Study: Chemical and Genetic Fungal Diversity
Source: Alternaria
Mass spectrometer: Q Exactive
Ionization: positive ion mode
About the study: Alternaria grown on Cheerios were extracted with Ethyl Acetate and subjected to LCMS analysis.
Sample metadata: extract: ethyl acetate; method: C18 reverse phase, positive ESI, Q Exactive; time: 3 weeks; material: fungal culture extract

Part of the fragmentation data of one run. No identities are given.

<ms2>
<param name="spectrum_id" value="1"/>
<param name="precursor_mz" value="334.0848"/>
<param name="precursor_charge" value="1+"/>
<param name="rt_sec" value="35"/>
<mz>293.0582 288.0527 270.0422 311.0688 158.9738 252.0310 294.0411 289.0573 334.0821 225.0207</mz>
<y>100.0 96.5 86.0 25.8 11.8 9.4 8.2 6.8 6.4 5.4</y>
</ms2>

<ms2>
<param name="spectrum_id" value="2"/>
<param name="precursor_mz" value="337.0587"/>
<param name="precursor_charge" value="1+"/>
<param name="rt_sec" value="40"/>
<mz>273.0168 204.9906 223.0011 296.0324 291.0271 186.9799 243.0063 158.9851 168.9696 121.0285</mz>
<y>100.0 69.7 44.1 32.3 16.6 12.7 11.1 7.6 6.5 5.7</y>
</ms2>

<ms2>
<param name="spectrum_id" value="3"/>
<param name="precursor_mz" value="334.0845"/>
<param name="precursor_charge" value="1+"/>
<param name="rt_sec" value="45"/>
<mz>293.0580 288.0527 270.0421 311.0687 158.9738 252.0308 334.0850 294.0412 176.9843 271.0467</mz>
<y>100.0 85.9 79.6 24.0 10.8 8.5 7.2 7.1 6.1 5.7</y>
</ms2>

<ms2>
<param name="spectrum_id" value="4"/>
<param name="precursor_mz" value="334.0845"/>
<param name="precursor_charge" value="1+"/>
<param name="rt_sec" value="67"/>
<mz>293.0581 288.0527 270.0422 311.0687 158.9738 252.0311 176.9845 294.0410 289.0590 334.0851</mz>
<y>100.0 99.8 91.3 24.6 14.5 8.3 7.3 7.3 7.0 6.2</y>
</ms2>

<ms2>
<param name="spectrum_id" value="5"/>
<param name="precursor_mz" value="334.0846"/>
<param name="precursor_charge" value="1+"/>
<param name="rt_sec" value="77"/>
<mz>293.0581 288.0527 270.0422 311.0687 158.9739 252.0310 334.0842 289.0574 294.0417 176.9845</mz>
<y>100.0 94.4 86.4 23.4 11.8 8.6 7.3 7.2 7.0 6.3</y>
</ms2>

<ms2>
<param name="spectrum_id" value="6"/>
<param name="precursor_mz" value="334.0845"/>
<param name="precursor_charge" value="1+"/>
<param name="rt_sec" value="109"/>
<mz>288.0528 270.0422 293.0581 311.0686 158.9739 252.0311 271.0468 294.0414 289.0587 176.9845</mz>
<y>100.0 94.0 92.1 24.1 12.6 8.1 6.8 6.6 5.7 5.7</y>
</ms2>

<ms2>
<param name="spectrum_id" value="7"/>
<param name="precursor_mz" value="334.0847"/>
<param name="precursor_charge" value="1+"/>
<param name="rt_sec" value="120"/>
<mz>288.0527 293.0581 270.0421 311.0688 158.9739 252.0309 294.0415 289.0582 271.0474 176.9844</mz>
<y>100.0 98.7 84.8 23.2 12.6 9.3 8.4 7.2 6.9 6.9</y>
</ms2>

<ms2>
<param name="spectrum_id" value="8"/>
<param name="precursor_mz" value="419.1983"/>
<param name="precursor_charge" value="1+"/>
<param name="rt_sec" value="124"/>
<mz>249.1069 205.0807 419.1989 237.1073 250.1100 161.0546 193.0812</mz>
<y>100.0 53.5 20.9 17.6 6.0 5.7 3.4</y>
</ms2>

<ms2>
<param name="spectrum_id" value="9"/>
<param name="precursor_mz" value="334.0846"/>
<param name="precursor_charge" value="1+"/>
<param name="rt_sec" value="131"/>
<mz>288.0525 293.0579 270.0420 311.0685 158.9738 252.0309 289.0575 294.0412 334.0856 271.0469</mz>
<y>100.0 91.7 87.8 19.7 11.7 7.4 7.3 6.9 6.3 6.0</y>
</ms2>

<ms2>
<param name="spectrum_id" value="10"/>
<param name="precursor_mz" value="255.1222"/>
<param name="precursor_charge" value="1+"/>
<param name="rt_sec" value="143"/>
<mz>255.1194 191.1065 173.0960 219.1012 99.0440 177.0897 237.1098 201.0908 164.1069 159.0804</mz>
<y>100.0 93.6 86.3 51.2 35.1 33.0 31.6 31.1 30.3 23.3</y>
</ms2>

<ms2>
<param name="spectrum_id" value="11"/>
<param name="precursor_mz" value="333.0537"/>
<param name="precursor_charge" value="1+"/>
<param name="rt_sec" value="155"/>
<mz>269.0106 292.0265 287.0211 293.0584 270.0133 288.0528 270.0425 250.9993 168.9946 333.0569</mz>
<y>100.0 29.6 29.3 7.8 7.0 6.8 6.5 4.7 3.7 3.3</y>
</ms2>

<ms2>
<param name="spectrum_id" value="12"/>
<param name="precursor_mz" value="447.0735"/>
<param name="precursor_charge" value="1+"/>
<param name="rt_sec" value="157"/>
<mz>269.0105 447.0732 287.0209 377.0675 227.0221 270.0137 292.0264 197.0806 253.0380 168.9944</mz>
<y>100.0 73.6 29.7 18.0 8.6 7.3 7.0 6.4 6.3 5.8</y>
</ms2>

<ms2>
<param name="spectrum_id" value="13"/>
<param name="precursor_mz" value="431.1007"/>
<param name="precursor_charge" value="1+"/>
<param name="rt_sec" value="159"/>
<mz>253.0381 271.0487 431.1006 235.0267 276.0539 254.0415 272.0522 201.0432 209.0483</mz>
<y>100.0 65.8 47.5 8.5 7.9 7.1 4.8 3.6 3.2</y>
</ms2>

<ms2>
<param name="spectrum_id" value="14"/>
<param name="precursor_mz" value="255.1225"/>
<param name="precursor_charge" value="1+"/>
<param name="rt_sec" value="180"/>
<mz>123.0440 191.1066 255.1244 219.1014 237.1118 210.1122 97.0648 209.1148 173.0960 201.0910</mz>
<y>100.0 94.4 90.6 82.4 53.6 36.1 31.5 28.2 26.3 18.6</y>
</ms2>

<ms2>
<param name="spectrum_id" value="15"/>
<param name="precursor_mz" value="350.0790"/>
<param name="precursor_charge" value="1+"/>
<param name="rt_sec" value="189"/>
<mz>268.0266 309.0529 286.0370 211.9640 327.0633 350.0792 250.0157 304.0474 307.1649 269.0305</mz>
<y>100.0 62.5 50.0 16.8 16.5 10.5 8.1 8.0 7.4 6.7</y>
</ms2>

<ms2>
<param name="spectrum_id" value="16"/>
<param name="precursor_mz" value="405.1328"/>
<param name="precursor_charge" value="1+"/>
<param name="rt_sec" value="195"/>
<mz>258.0648 349.0968 362.1046 363.1129 276.0753 348.0891 240.0540 346.2010 113.0597 281.0805</mz>
<y>100.0 30.1 26.3 23.5 21.2 16.3 15.3 11.7 9.2 7.4</y>
</ms2>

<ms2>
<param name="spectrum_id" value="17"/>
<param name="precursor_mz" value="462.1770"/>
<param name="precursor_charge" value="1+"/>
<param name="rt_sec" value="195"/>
<mz>184.0968 139.0729 273.0757 421.1029 420.0975 378.0502 379.0531 291.0860 274.0791 185.1002</mz>
<y>100.0 36.8 25.8 25.6 22.9 19.8 7.6 7.6 6.4 5.3</y>
</ms2>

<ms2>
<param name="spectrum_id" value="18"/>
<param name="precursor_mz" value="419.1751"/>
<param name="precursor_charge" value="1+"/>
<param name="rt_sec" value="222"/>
<mz>419.1715 362.1046 378.0502 363.1113 401.1959 332.1126 360.1080 402.1999 296.0918 314.1024</mz>
<y>100.0 36.3 16.2 15.2 15.2 4.4 2.4 2.4 2.0 1.9</y>
</ms2>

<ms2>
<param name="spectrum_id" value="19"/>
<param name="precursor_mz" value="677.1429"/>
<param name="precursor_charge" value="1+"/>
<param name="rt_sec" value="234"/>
<mz>576.1319 287.0783 514.0933 286.0708 558.0957 233.0264 540.1040 512.0763 259.0420 532.1020</mz>
<y>100.0 88.7 73.9 71.6 69.3 54.2 40.2 38.5 33.2 32.3</y>
</ms2>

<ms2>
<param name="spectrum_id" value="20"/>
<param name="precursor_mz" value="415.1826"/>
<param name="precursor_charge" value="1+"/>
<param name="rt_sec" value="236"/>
<mz>163.0239 373.1724 331.1624 415.1785 218.0786 220.0943 330.1541 225.1597 374.1743 203.0914</mz>
<y>100.0 35.3 31.5 28.4 12.1 6.7 6.0 4.6 4.3 3.9</y>
</ms2>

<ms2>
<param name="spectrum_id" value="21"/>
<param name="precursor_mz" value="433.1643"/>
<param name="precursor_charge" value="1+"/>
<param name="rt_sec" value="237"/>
<mz>272.0805 433.1646 290.0911 254.0696 295.0964 392.0665 198.1126 273.0834 415.1712 236.0578</mz>
<y>100.0 84.5 25.2 15.3 10.1 10.0 8.1 7.0 5.1 4.2</y>
</ms2>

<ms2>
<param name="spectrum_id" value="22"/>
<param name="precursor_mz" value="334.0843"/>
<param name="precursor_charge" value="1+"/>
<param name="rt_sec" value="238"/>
<mz>293.0580 288.0526 270.0421 311.0685 334.0845 294.0607 158.9738 252.0307 289.0553 271.0444</mz>
<y>100.0 64.3 62.9 20.8 10.5 8.2 7.9 6.2 4.5 4.2</y>
</ms2>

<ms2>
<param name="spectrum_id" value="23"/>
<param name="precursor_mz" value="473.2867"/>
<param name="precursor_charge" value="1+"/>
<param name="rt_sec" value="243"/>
<mz>433.1641 272.0805 290.0910 263.1430 254.0696 97.0648 431.1288 221.1325 295.0969 278.0500</mz>
<y>100.0 81.8 17.4 14.5 11.5 11.1 10.8 10.4 9.2 8.6</y>
</ms2>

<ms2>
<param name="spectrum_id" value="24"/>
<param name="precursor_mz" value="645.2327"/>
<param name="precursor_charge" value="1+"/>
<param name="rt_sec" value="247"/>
<mz>392.0661 448.1287 336.0037 449.1318 393.0689 345.0161 374.0556</mz>
<y>100.0 95.0 15.5 10.9 9.5 6.4 4.2</y>
</ms2>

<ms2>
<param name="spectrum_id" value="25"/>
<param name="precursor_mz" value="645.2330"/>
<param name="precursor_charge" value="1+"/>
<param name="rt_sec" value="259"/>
<mz>392.0660 448.1286 336.0036 449.1317 393.0686 345.0166 374.0555</mz>
<y>100.0 97.1 16.7 10.5 9.9 6.5 4.2</y>
</ms2>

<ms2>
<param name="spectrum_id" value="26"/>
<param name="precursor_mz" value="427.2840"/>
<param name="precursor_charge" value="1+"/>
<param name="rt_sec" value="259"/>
<mz>85.0648 267.1742 113.0596 285.1847 409.2736 297.2209 249.1637 67.0543 391.2631 295.2052</mz>
<y>100.0 94.3 62.6 59.9 38.2 29.9 25.7 22.4 21.5 18.3</y>
</ms2>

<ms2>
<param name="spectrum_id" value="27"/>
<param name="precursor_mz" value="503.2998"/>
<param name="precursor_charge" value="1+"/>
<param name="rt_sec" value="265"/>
<mz>425.2682 503.2932 311.2001 329.2108 407.2575 357.2057 217.1586 485.2920 443.2787 426.2719</mz>
<y>100.0 93.5 62.2 53.7 45.7 38.2 34.1 32.1 21.0 18.0</y>
</ms2>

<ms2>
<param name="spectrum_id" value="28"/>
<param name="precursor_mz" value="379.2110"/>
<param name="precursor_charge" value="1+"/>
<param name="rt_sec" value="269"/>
<mz>123.0440 361.2000 343.1898 379.2066 221.1534 325.1794 315.1952 343.0461 119.0855 203.1431</mz>
<y>100.0 99.1 95.8 85.1 70.6 68.7 56.3 53.6 43.9 42.0</y>
</ms2>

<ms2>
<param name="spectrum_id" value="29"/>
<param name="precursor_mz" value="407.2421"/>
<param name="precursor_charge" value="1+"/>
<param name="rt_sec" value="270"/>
<mz>407.2455 329.2109 109.1012 189.1637 311.2003 147.1168 119.0855 123.0440 133.1011 347.2214</mz>
<y>100.0 92.6 56.2 44.0 34.1 30.0 25.1 24.8 22.3 20.9</y>
</ms2>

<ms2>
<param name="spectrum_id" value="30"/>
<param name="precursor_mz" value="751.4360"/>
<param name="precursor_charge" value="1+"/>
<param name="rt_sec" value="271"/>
<mz>387.2137 247.1667 388.2172</mz>
<y>100.0 32.4 13.3</y>
</ms2>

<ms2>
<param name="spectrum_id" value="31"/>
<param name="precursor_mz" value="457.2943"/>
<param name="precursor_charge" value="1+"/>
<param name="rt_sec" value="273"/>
<mz>227.1429 263.1430 322.0706 281.1537 99.0804 239.1429 265.1587 121.1011 237.1273 81.0699</mz>
<y>100.0 88.7 82.3 79.1 76.8 76.8 74.3 73.4 68.3 67.4</y>
</ms2>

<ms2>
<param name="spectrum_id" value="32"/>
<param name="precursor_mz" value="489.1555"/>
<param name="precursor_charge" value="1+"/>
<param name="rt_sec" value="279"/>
<mz>392.0661 448.1286 336.0037 393.0687 449.1318 345.0163 374.0557 391.0576 350.0553 278.9823</mz>
<y>100.0 72.6 20.3 11.6 10.4 10.1 5.6 3.9 3.8 3.4</y>
</ms2>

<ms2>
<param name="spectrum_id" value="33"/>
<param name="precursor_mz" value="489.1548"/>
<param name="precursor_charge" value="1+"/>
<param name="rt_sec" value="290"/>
<mz>392.0659 448.1285 336.0036 393.0688 449.1317 345.0163 374.0556 350.0553 278.9821 334.9955</mz>
<y>100.0 73.1 20.3 12.5 11.0 9.5 5.5 3.9 3.6 3.3</y>
</ms2>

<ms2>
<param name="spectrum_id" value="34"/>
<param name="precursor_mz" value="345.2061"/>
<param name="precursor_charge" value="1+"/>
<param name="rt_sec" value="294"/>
<mz>345.2010 327.1952 145.1011 147.1167 123.0439 187.1480 141.0545 95.0491 309.1846 159.1167</mz>
<y>100.0 74.1 68.1 66.9 59.3 46.9 44.8 42.3 39.2 36.8</y>
</ms2>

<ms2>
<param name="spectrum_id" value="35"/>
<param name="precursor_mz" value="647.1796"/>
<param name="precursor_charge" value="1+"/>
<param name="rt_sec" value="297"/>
<mz>445.0695 427.0590 449.1316 393.0689 392.0661 448.1286 446.0725 370.0373 450.1340 394.0708</mz>
<y>100.0 44.1 33.8 29.8 22.4 16.6 12.3 11.4 8.5 6.1</y>
</ms2>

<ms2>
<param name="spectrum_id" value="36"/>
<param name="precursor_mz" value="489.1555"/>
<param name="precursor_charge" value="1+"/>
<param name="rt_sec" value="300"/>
<mz>392.0660 448.1285 336.0036 393.0688 449.1316 345.0162 374.0556 350.0554 334.9953 278.9822</mz>
<y>100.0 70.8 21.1 11.7 11.0 10.0 6.0 4.1 3.5 3.4</y>
</ms2>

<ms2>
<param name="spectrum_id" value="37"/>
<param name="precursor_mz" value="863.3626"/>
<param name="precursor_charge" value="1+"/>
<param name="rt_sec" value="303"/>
<mz>392.0660 448.1288 622.2322 666.2588 604.2225 336.0036 449.1326 393.0688 469.1537 576.2273</mz>
<y>100.0 91.9 14.7 13.5 13.2 13.2 13.1 12.2 11.2 10.1</y>
</ms2>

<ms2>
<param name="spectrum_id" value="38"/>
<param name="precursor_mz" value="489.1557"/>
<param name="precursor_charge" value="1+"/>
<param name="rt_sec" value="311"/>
<mz>392.0659 448.1284 336.0035 393.0688 449.1317 345.0162 374.0555 350.0553 278.9820 334.9953</mz>
<y>100.0 72.6 21.3 11.9 10.0 9.8 5.4 3.9 3.6 3.4</y>
</ms2>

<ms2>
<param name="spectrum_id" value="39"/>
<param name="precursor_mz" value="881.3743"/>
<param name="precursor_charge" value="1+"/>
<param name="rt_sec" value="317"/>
<mz>392.0661 622.2323 448.1287 623.2355 684.2687 336.0036 393.0689 593.1940 449.1317 578.2427</mz>
<y>100.0 85.4 79.5 20.9 18.3 14.5 12.4 11.8 11.7 10.6</y>
</ms2>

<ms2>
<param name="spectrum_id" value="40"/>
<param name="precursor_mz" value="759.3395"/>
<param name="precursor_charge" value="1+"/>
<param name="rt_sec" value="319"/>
<mz>417.1580 759.3395 277.1109 399.1472 440.1739 259.1003 418.1615 295.1214 300.1267 353.1421</mz>
<y>100.0 52.7 41.9 34.5 19.3 17.7 12.3 12.0 6.2 5.7</y>
</ms2>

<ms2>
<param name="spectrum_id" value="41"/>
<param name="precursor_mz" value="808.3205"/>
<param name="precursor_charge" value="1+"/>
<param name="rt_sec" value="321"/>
<mz>611.2166 419.1755 391.0708 396.1006 392.0692 612.2195 307.0136 448.1291 121.1012 420.1780</mz>
<y>100.0 60.7 35.6 28.2 24.8 24.2 17.2 16.7 11.1 11.1</y>
</ms2>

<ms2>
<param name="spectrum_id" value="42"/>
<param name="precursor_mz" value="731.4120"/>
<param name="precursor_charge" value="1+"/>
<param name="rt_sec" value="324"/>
<mz>385.1981 369.2033 245.1511 229.1562 163.0365 386.2015 370.2066 419.1756</mz>
<y>100.0 64.6 24.0 17.4 15.0 12.8 8.9 4.1</y>
</ms2>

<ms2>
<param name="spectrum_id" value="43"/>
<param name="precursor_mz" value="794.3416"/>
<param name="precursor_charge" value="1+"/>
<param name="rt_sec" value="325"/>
<mz>391.0709 392.0680 307.0134 597.2380 448.1286 579.2272 335.0083 432.0971 598.0552 363.0759</mz>
<y>100.0 52.4 47.9 41.4 41.3 40.2 30.0 16.9 15.6 14.1</y>
</ms2>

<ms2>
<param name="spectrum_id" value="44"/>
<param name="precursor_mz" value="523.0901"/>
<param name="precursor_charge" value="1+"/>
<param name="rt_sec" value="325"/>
<mz>523.0923 467.0294 505.1064 362.0078 468.0321 411.0142 466.0210 345.0048 363.0144 397.0248</mz>
<y>100.0 59.3 19.6 13.0 8.3 7.2 5.3 4.8 4.5 4.0</y>
</ms2>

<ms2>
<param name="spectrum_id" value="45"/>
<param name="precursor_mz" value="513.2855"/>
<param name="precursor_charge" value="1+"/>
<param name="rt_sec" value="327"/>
<mz>513.2816 387.2137 388.2174 495.2689 369.2031 410.1633 428.1747 95.0854 159.0804 179.1428</mz>
<y>100.0 27.4 3.2 1.6 1.6 1.3 1.2 1.0 0.9 0.8</y>
</ms2>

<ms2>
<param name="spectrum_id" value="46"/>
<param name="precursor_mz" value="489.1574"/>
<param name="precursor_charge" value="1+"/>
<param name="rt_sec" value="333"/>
<mz>392.0658 448.1282 336.0035 393.0686 449.1314 345.0161 374.0554 443.1266 314.0479 350.0552</mz>
<y>100.0 76.1 20.1 11.4 10.4 8.9 5.2 4.6 4.1 3.8</y>
</ms2>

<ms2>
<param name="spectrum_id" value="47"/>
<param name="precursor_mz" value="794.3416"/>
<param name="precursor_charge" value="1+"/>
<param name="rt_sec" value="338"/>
<mz>448.1286 392.0665 391.0707 597.2377 307.0133 579.2270 335.0081 316.2842 336.0042 449.1314</mz>
<y>100.0 97.8 46.1 38.1 25.6 21.6 16.5 15.6 14.9 13.9</y>
</ms2>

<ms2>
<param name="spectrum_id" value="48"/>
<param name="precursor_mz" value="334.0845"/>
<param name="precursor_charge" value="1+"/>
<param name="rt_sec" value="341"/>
<mz>293.0580 288.0527 270.0421 334.0841 311.0685 257.0806 293.9932 294.0612 158.9737 252.0304</mz>
<y>100.0 63.6 58.3 40.1 20.8 11.9 9.6 9.2 8.9 6.1</y>
</ms2>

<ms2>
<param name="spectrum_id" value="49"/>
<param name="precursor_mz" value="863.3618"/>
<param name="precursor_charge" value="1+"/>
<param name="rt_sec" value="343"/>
<mz>448.1283 392.0658 449.1315 393.0687 336.0034 311.0445 345.0161 374.0552 119.0854</mz>
<y>100.0 95.3 16.4 13.6 13.2 6.3 5.3 3.9 3.4</y>
</ms2>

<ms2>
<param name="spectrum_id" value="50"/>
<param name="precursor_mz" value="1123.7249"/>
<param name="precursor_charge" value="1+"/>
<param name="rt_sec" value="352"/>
<mz>630.3817 516.3289 220.0941 319.2237 631.3850 517.3320</mz>
<y>100.0 39.0 23.7 20.0 15.1 4.3</y>
</ms2>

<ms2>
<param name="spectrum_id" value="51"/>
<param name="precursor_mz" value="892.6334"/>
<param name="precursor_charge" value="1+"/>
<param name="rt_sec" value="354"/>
<mz>318.2998 300.2893 282.2789 319.3031</mz>
<y>100.0 17.5 15.0 11.2</y>
</ms2>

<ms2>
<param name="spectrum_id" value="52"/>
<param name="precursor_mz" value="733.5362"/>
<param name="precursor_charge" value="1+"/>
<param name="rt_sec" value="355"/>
<mz>318.2998 60.0446 300.2893 282.2789 319.3032 301.2927 283.2826</mz>
<y>100.0 56.9 20.4 18.0 16.8 3.3 3.0</y>
</ms2>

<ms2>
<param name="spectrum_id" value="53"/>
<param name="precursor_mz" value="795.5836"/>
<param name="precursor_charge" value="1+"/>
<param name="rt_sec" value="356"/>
<mz>318.2997 60.0446 300.2893 306.2787 282.2788 319.3030</mz>
<y>100.0 56.5 19.6 17.3 16.7 13.7</y>
</ms2>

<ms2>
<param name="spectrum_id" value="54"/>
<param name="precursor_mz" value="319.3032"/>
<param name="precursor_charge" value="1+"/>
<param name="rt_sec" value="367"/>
<mz>60.0446 300.2893 282.2789 319.3026 283.2825 301.2927 56.0498 95.0855 270.2790 81.0699</mz>
<y>100.0 19.8 19.2 16.4 6.8 6.6 4.0 3.6 3.2 3.1</y>
</ms2>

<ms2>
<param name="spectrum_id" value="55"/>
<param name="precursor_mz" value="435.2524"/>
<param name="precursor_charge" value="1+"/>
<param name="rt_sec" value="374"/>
<mz>125.0596 363.2312 99.0804 95.0855 435.2557 179.1429 407.2571 277.1585 109.1011 295.1326</mz>
<y>100.0 94.9 92.7 79.8 77.8 74.4 69.3 60.9 53.5 52.4</y>
</ms2>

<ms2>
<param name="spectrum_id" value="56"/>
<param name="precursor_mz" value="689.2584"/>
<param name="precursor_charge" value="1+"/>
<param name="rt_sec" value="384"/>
<mz>392.0659 448.1284 492.1549 404.0659 436.0921 460.1285 336.0037 348.0032 405.0725 449.1314</mz>
<y>100.0 96.3 66.6 24.4 17.3 17.1 16.7 14.9 14.2 12.8</y>
</ms2>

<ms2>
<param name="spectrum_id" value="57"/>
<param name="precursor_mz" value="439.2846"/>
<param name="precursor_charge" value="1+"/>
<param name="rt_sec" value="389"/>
<mz>439.2843 69.0699 107.0855 158.0923 421.2722 95.0855 121.1011 81.0699 123.1167 85.0648</mz>
<y>100.0 43.0 42.8 39.8 39.3 39.2 35.8 35.3 28.7 26.6</y>
</ms2>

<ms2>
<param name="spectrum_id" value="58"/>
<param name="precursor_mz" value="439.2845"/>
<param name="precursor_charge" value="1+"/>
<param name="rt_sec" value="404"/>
<mz>439.2783 165.0910 107.0855 421.2722 81.0699 99.0804 95.0855 121.1012 189.0910 69.0700</mz>
<y>100.0 89.9 67.4 66.1 50.2 49.9 49.3 44.0 42.4 40.4</y>
</ms2>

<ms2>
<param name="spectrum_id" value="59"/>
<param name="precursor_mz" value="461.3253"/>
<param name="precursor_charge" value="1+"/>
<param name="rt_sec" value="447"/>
<mz>69.0699 461.3313 425.3052 365.2833 143.0703 83.0855 443.3163 145.0647 159.0803 57.0701</mz>
<y>100.0 72.1 53.7 44.2 40.8 34.3 27.2 21.1 20.9 18.1</y>
</ms2>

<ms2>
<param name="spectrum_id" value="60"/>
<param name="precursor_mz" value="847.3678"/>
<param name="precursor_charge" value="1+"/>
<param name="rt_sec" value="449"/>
<mz>392.0659 448.1286 476.1235 449.1331 432.0969 336.0036 606.2383 201.1637 393.0689 650.2640</mz>
<y>100.0 85.1 27.4 16.9 16.4 15.0 12.6 12.4 11.7 7.5</y>
</ms2>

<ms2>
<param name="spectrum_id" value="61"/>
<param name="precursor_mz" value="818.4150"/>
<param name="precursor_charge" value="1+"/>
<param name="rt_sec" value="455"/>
<mz>419.1753 621.3101 420.1794 577.2845 622.3134</mz>
<y>100.0 16.9 12.2 8.9 3.5</y>
</ms2>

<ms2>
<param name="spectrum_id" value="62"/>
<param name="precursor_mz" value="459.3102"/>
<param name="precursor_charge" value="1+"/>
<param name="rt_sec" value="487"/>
<mz>315.2313 69.0699 149.1323 459.3047 81.0698 95.0854 109.1011 83.0854 191.1065 107.0854</mz>
<y>100.0 74.6 60.5 60.3 43.7 43.5 27.7 27.6 24.7 23.4</y>
</ms2>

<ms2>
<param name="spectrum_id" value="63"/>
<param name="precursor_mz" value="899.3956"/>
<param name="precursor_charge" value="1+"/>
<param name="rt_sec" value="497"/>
<mz>609.2604 465.1313 680.3098 412.1564 637.2920 610.2636 438.1438 681.3127 899.3846 440.1882</mz>
<y>100.0 89.7 74.9 35.9 28.5 24.3 21.6 20.1 12.5 11.9</y>
</ms2>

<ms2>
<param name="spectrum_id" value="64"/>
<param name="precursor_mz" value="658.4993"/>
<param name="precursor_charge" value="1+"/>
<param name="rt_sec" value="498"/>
<mz>658.5005 353.2294 354.2334 306.2785 461.1321 154.0496 81.0697 95.0854</mz>
<y>100.0 40.3 3.9 2.2 1.8 1.6 1.5 1.4</y>
</ms2>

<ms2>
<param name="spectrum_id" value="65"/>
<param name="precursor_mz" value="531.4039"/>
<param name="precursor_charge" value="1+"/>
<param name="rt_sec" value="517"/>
<mz>531.4111 81.0698 67.0543 95.0855 163.0388 93.0698 149.1323 107.0854 69.0699 83.0855</mz>
<y>100.0 82.7 57.6 47.2 40.8 40.2 25.8 25.6 20.9 20.8</y>
</ms2>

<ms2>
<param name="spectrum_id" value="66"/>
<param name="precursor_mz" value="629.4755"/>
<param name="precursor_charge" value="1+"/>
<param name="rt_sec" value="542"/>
<mz>275.2003 81.0698 95.0854 629.4693 133.1011 67.0543 141.0909 99.0804 93.0698 71.0855</mz>
<y>100.0 91.5 80.3 79.0 76.6 75.9 74.5 67.9 66.0 64.7</y>
</ms2>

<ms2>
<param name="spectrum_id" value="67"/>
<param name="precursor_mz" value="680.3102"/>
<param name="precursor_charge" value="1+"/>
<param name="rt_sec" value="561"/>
<mz>465.1314 609.2609 680.3091 412.1565 637.2924 438.1439 610.2642 421.1412 364.0713 440.1891</mz>
<y>100.0 91.5 38.2 37.4 27.1 21.9 18.5 13.6 13.2 11.9</y>
</ms2>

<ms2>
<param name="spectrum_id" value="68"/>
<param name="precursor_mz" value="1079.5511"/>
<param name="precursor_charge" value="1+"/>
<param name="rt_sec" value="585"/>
<mz>609.2602 680.3095 465.1310 412.1562 637.2926 681.3138 438.1427 610.2634 662.2999 483.2062</mz>
<y>100.0 91.5 84.8 36.9 29.8 28.6 19.6 17.1 14.2 13.1</y>
</ms2>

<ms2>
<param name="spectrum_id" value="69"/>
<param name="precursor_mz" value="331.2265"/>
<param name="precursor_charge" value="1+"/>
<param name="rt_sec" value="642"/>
<mz>331.2231 109.1012 295.2055 313.2159 123.0440 95.0492 141.0546 107.0855 135.1168 121.1013</mz>
<y>100.0 90.7 57.3 51.5 46.1 45.4 44.0 42.0 38.3 37.5</y>
</ms2>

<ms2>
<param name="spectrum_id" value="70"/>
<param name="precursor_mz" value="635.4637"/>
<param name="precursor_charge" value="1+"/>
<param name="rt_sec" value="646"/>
<mz>635.4633 495.4168 163.0364 496.4191 307.2828 81.0698</mz>
<y>100.0 37.3 9.4 6.8 1.7 1.1</y>
</ms2>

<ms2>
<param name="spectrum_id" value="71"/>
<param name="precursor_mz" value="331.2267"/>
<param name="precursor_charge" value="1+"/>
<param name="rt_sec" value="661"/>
<mz>331.2224 109.1011 313.2152 295.2052 135.1169 95.0492 95.0855 107.0853 141.0549 191.1798</mz>
<y>100.0 94.3 56.8 52.5 51.5 44.3 41.1 40.8 40.6 37.5</y>
</ms2>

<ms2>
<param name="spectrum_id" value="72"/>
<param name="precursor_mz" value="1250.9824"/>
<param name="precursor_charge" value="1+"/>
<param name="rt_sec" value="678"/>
<mz>306.2788 495.2653 308.2943 439.2026 551.3285 324.2892 607.3901 663.4522 326.3050 383.1400</mz>
<y>100.0 86.4 67.4 47.4 41.3 30.9 30.7 22.5 22.0 21.0</y>
</ms2>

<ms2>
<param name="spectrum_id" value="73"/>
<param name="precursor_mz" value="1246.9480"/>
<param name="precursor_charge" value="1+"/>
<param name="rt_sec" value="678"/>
<mz>584.5004 685.4331 585.5037 686.4364</mz>
<y>100.0 22.6 19.5 5.0</y>
</ms2>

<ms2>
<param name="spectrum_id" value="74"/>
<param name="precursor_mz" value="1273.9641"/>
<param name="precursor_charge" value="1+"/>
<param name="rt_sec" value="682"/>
<mz>610.5153 611.5186 685.4335 686.4364 612.5201</mz>
<y>100.0 46.9 18.7 10.3 3.8</y>
</ms2>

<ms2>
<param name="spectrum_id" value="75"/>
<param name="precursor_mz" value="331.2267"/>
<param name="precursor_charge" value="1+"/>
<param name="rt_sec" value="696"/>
<mz>331.2220 109.1012 313.2155 295.2058 121.1009 135.1165 141.0549 95.0490 123.0440 107.0856</mz>
<y>100.0 71.9 51.5 45.3 33.6 33.6 31.5 31.3 28.9 26.4</y>
</ms2>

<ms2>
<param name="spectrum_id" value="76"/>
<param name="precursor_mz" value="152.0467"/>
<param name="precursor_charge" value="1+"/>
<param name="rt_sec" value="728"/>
<mz>115.9638 78.9989 111.0200 91.0085 69.9935 117.9592 79.9966 88.0043 112.0177 98.9611</mz>
<y>100.0 69.4 56.2 56.0 51.5 25.1 18.5 15.5 13.1 12.8</y>
</ms2>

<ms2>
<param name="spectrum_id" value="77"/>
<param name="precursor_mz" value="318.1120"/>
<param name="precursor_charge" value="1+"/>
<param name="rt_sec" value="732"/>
<mz>272.0804 295.0961 290.0909 254.0694 318.1128 277.0857 273.0836 272.8552 236.0578 313.1065</mz>
<y>100.0 36.4 27.8 13.1 10.7 9.6 6.2 4.7 4.6 4.5</y>
</ms2>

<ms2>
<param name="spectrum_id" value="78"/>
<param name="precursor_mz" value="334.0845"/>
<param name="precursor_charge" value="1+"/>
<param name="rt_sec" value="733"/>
<mz>293.0580 270.0421 288.0527 334.0845 311.0686 294.0618 158.9738 252.0306 289.0558 271.0453</mz>
<y>100.0 63.4 63.3 47.3 22.7 8.6 8.5 7.1 5.2 4.8</y>
</ms2>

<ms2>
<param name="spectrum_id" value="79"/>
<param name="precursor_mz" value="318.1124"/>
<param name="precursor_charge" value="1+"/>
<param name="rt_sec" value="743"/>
<mz>272.0805 272.8547 254.8441 244.8597 290.0911 295.0960 276.8966 295.8683 253.8803 277.8597</mz>
<y>100.0 81.1 36.3 29.3 27.3 24.5 22.3 19.8 19.1 12.2</y>
</ms2>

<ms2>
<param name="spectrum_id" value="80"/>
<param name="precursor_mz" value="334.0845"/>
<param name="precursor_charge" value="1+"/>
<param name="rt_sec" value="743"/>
<mz>293.0580 288.0528 270.0422 311.0686 334.0846 158.9738 294.0634 252.0307 289.0562 271.0450</mz>
<y>100.0 56.9 56.5 24.8 14.2 7.5 7.4 5.9 4.5 4.0</y>
</ms2>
